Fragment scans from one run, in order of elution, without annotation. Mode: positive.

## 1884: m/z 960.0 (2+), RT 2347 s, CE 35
BIG PEAKS [over 33%]: [703.9	812.7	824.8	915.9	923.7	927.0	927.6	929.6	938.6	941.2	942.0	943.0	945.6	1237.0	1365.6	1454.8	1464.2	1518.3]

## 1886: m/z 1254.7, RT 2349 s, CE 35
BIG PEAKS [over 33%]: [1107.7]
MID-SIZE PEAKS [8 to 33%]: [749.5	767.5	862.5	880.5	1089.8]
SMALL PEAKS [up to 8%]: [636.3	699.5	1008.7	1236.7]

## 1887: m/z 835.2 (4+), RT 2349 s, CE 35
BIG PEAKS [over 33%]: [758.7	759.6	765.3	780.3	803.0	822.0	1008.7	1065.4	1291.2]
MID-SIZE PEAKS [8 to 33%]: [653.1	714.7	797.1	816.8	817.7	855.0	932.6	1009.5	1045.8]

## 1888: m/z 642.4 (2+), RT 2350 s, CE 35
BIG PEAKS [over 33%]: [502.4	533.4	542.3	584.2	601.5	632.7	683.5	700.6	771.5	782.5	842.8	955.7]
MID-SIZE PEAKS [8 to 33%]: [513.4	555.6	566.5	624.4	996.4	1109.6]

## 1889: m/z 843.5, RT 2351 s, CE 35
BIG PEAKS [over 33%]: [696.6]
MID-SIZE PEAKS [8 to 33%]: [356.2	387.3	469.2	597.4	678.6	824.6	825.6]
SMALL PEAKS [up to 8%]: [355.5	375.3	388.4	441.2	456.3	555.3	601.5	668.5	810.5	826.6]

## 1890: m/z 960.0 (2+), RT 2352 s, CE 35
BIG PEAKS [over 33%]: [765.5	824.9	893.7	938.0	942.5	1006.6	1135.8	1236.7	1347.9	1364.8	1463.9	1465.0	1535.0]
MID-SIZE PEAKS [8 to 33%]: [438.2	732.6	1237.7	1365.8	1673.9]

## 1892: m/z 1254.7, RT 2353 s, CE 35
BIG PEAKS [over 33%]: [1107.8]
MID-SIZE PEAKS [8 to 33%]: [749.4	767.4	862.5	880.5	1008.5	1089.8]
SMALL PEAKS [up to 8%]: [636.4	699.4	1236.7]

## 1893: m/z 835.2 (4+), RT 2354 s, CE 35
BIG PEAKS [over 33%]: [758.5	765.3	780.2	803.0	816.8	822.1	1008.8]
MID-SIZE PEAKS [8 to 33%]: [605.6	653.1	759.5	817.7	820.1	855.0	932.6	951.3	1045.7	1065.4	1290.7]

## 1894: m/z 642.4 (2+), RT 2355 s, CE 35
BIG PEAKS [over 33%]: [502.4	533.5	542.5	584.7	601.6	624.3	632.3	683.5	700.6	771.5	782.4	842.7	955.7	1109.5]
MID-SIZE PEAKS [8 to 33%]: [456.5	513.3	665.3	996.7]

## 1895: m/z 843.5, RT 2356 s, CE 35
BIG PEAKS [over 33%]: [387.3	696.6]
MID-SIZE PEAKS [8 to 33%]: [356.2	456.3	469.2	597.4	601.5	678.6	824.7	825.6]
SMALL PEAKS [up to 8%]: [355.6	375.4	388.4	441.4	488.3	555.3	810.6	826.6]

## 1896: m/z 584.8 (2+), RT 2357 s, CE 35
BIG PEAKS [over 33%]: [483.3	566.5]
MID-SIZE PEAKS [8 to 33%]: [343.4	484.5	526.3	567.4	576.1	614.5	769.4	826.3	957.6]
SMALL PEAKS [up to 8%]: [456.4	466.3	513.5	548.6	549.3	555.4	842.5]

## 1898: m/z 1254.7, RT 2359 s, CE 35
BIG PEAKS [over 33%]: [1107.7]
MID-SIZE PEAKS [8 to 33%]: [749.4	767.6	862.5	880.5	1089.8]
SMALL PEAKS [up to 8%]: [636.3	699.5	1008.6	1236.7]

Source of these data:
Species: Homo sapiens
MS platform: Thermo LTQ XL
Sample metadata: material: sweat; method: gel loaded with 2ug_Protein; fraction: gel slice J; treatment: exercise on treadmill; chromatography: Reversed phase; Easy-Spray PepMap 50µm x 150µm, 100Å, 2µm
Data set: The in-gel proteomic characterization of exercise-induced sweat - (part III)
